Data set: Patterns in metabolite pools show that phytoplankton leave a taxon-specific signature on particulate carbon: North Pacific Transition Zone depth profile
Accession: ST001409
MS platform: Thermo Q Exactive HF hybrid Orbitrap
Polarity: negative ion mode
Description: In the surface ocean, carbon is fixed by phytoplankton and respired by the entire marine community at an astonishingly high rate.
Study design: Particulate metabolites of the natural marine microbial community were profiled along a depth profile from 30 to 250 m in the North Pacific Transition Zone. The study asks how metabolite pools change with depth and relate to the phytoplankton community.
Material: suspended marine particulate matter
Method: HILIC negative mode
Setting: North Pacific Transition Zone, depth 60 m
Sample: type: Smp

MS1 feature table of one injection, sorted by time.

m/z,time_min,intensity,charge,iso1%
108.019,10.33,2.9e4,-,-
172.911,10.33,2.4e4,-,-
217.048,10.35,2.7e5,-,-
250.050,10.35,7.8e4,-,-
65.997,10.35,6.3e4,-,-
354.061,10.35,4.0e4,-,-
306.001,10.35,3.7e4,-,-
96.724,10.35,3.6e4,-,-
97.215,10.35,3.4e4,-,-
86.024,10.35,3.2e4,-,-
132.953,10.35,2.3e4,-,-
80.974,10.36,2.7e5,-,-
82.971,10.36,1.4e5,-,-
146.966,10.36,5.6e4,-,-
162.893,10.36,3.9e4,-,-
128.932,10.36,3.5e4,-,-
116.928,10.36,2.7e4,-,-
61.017,10.38,9.5e4,-,-
97.018,10.38,3.1e4,-,-
133.886,10.39,4.2e5,-,-
60.967,10.39,1.4e5,-,-
186.078,10.39,4.3e4,-,-
144.056,10.39,2.9e4,-,-
65.013,10.41,4.9e4,-,-
247.055,10.41,2.2e4,-,-
150.853,10.42,4.1e4,-,-
110.024,10.42,3.0e4,-,-
164.839,10.42,3.0e4,-,-
189.078,10.42,1.7e4,-,-
73.028,10.44,2.7e4,-,-
111.926,10.45,3.4e5,-,-
131.036,10.45,7.8e4,-,-
90.009,10.45,4.6e4,-,-
147.067,10.45,3.5e4,-,-
61.003,10.45,2.2e4,-,-
123.019,10.45,2.2e4,-,-
60.870,10.47,6.4e4,-,-
122.035,10.48,5.9e4,-,-
93.008,10.48,4.9e4,-,-
198.078,10.48,3.2e4,-,-
132.056,10.50,1.6e5,-,-
150.067,10.50,4.4e4,-,-
98.024,10.50,4.3e4,-,-
214.859,10.50,3.2e4,-,-
99.019,10.50,2.4e4,-,-
89.013,10.50,2.1e4,-,-
149.046,10.50,1.8e4,-,-
106.922,10.52,2.5e5,-,-
204.849,10.52,3.9e4,-,-
179.034,10.52,2.6e4,-,-
69.937,10.53,2.5e4,-,-
128.932,10.55,2.9e4,-,-
128.034,10.55,1.8e4,-,-
91.966,10.58,2.0e5,-,-
729.004,10.58,3.3e4,-,-
110.024,10.58,3.1e4,-,-
82.040,10.58,2.7e4,-,-
677.668,10.58,2.4e4,-,-
161.046,10.58,1.6e4,-,-
223.038,10.59,3.4e4,-,-
280.984,10.59,3.1e4,-,-
259.937,10.59,2.8e4,-,-
200.931,10.59,2.6e4,-,-
755.507,10.59,2.5e4,-,-
80.024,10.59,2.4e4,-,-
164.839,10.59,2.4e4,-,-
111.926,10.61,2.9e5,-,-
187.061,10.61,2.8e5,1,11
502.320,10.61,2.1e4,-,-
66.009,10.62,9.8e4,-,-
171.067,10.62,4.5e4,-,-
111.019,10.62,4.1e4,-,-
175.062,10.62,3.5e4,-,-
182.943,10.62,2.3e4,-,-
103.998,10.62,2.1e4,-,-
566.999,10.64,3.0e4,-,-
185.045,10.64,2.4e4,-,-
210.090,10.64,2.4e4,-,-
802.008,10.64,2.3e4,-,-
160.868,10.64,1.7e4,-,-
99.008,10.65,5.2e4,-,-
521.985,10.65,2.8e4,-,-
97.019,10.65,2.3e4,-,-
131.998,10.65,2.1e4,-,-
146.072,10.65,2.1e4,-,-
643.662,10.67,2.3e4,-,-
113.023,10.67,2.2e4,-,-
626.993,10.69,6.0e4,-,-
402.947,10.69,2.4e4,-,-
604.998,10.69,2.1e4,-,-
407.990,10.70,3.2e5,-,-
596.497,10.70,2.0e5,-,-
542.495,10.70,1.2e5,-,-
514.995,10.70,1.2e5,-,-
413.981,10.70,9.3e4,-,-
731.004,10.70,9.1e4,-,-
307.974,10.70,7.3e4,-,-
405.993,10.70,6.9e4,-,-
493.486,10.70,6.7e4,-,-
675.003,10.70,6.2e4,-,-
650.499,10.70,6.0e4,-,-
600.492,10.70,5.9e4,-,-
676.002,10.70,5.7e4,-,-
221.022,10.70,5.3e4,-,-
756.506,10.70,5.1e4,-,-
705.500,10.70,5.0e4,-,-
755.507,10.70,4.5e4,-,-
601.490,10.70,3.7e4,-,-
702.503,10.70,3.7e4,-,-
819.673,10.70,3.4e4,-,-
754.509,10.70,3.3e4,-,-
733.999,10.70,3.1e4,-,-
605.664,10.70,2.6e4,-,-
123.055,10.70,2.5e4,-,-
172.007,10.70,2.2e4,-,-
223.019,10.70,2.1e4,-,-
149.046,10.70,2.0e4,-,-
144.991,10.70,1.8e4,-,-
127.896,10.72,1.2e5,-,-
458.996,10.72,1.0e5,-,-
468.982,10.72,5.2e4,-,-
164.038,10.72,4.3e4,-,-
194.976,10.72,3.4e4,-,-
198.970,10.72,2.9e4,-,-
429.652,10.72,2.9e4,-,-
125.035,10.72,1.9e4,-,-
69.937,10.72,1.6e4,-,-
140.071,10.72,1.5e4,-,-
167.013,10.75,7.9e4,-,-
65.013,10.75,3.3e4,-,-
99.925,10.75,2.4e4,-,-
357.483,10.75,2.3e4,-,-
132.867,10.76,4.5e5,-,-
125.899,10.76,3.4e5,-,-
519.988,10.76,1.0e5,-,-
233.950,10.76,4.7e4,-,-
229.956,10.76,4.2e4,-,-
489.991,10.76,3.9e4,-,-
80.024,10.76,1.8e4,-,-
72.953,10.76,1.5e4,-,-
94.994,10.78,2.8e4,-,-
215.033,10.78,2.6e4,-,-
108.919,10.79,4.4e5,-,-
286.107,10.79,3.2e4,-,-
246.983,10.81,4.7e5,-,-
729.006,10.81,5.6e4,-,-
760.500,10.81,2.9e4,-,-
148.856,10.81,2.8e4,-,-
160.028,10.81,2.2e4,-,-
132.867,10.83,4.1e5,-,-
512.000,10.83,3.1e4,-,-
596.996,10.83,2.9e4,-,-
490.491,10.84,2.8e5,-,-
305.977,10.84,2.6e5,-,-
597.496,10.84,2.4e5,1,60
595.499,10.84,1.6e5,-,-
252.974,10.84,1.6e5,-,-
622.000,10.84,1.6e5,-,-
516.992,10.84,1.5e5,-,-
625.995,10.84,1.4e5,-,-
544.492,10.84,1.2e5,-,-
439.484,10.84,8.3e4,-,-
300.984,10.84,8.3e4,-,-
545.491,10.84,7.9e4,-,-
786.002,10.84,6.7e4,-,-
676.002,10.84,6.5e4,-,-
704.501,10.84,5.7e4,-,-
651.499,10.84,4.8e4,-,-
540.498,10.84,4.5e4,-,-
649.500,10.84,4.4e4,-,-
652.496,10.84,4.2e4,-,-
254.971,10.84,3.2e4,-,-
573.990,10.84,3.2e4,-,-
787.999,10.84,2.9e4,-,-
701.507,10.84,2.9e4,-,-
110.898,10.84,1.8e4,-,-
299.986,10.86,3.7e5,-,-
327.486,10.86,3.6e5,-,-
383.485,10.86,2.7e5,-,-
623.998,10.86,2.5e5,-,-
622.999,10.86,2.2e5,-,-
624.996,10.86,1.9e5,-,-
543.494,10.86,1.5e5,-,-
569.995,10.86,1.3e5,-,-
434.491,10.86,1.2e5,-,-
594.500,10.86,1.2e5,-,-
835.012,10.86,1.1e5,-,-
621.002,10.86,9.9e4,-,-
834.014,10.86,9.7e4,-,-
568.997,10.86,9.0e4,-,-
571.993,10.86,8.7e4,-,-
784.006,10.86,8.5e4,-,-
541.497,10.86,8.4e4,-,-
567.998,10.86,7.6e4,-,-
678.000,10.86,6.4e4,-,-
842.001,10.86,6.4e4,-,-
757.504,10.86,6.3e4,-,-
593.502,10.86,6.2e4,-,-
620.003,10.86,5.8e4,-,-
759.501,10.86,5.7e4,-,-
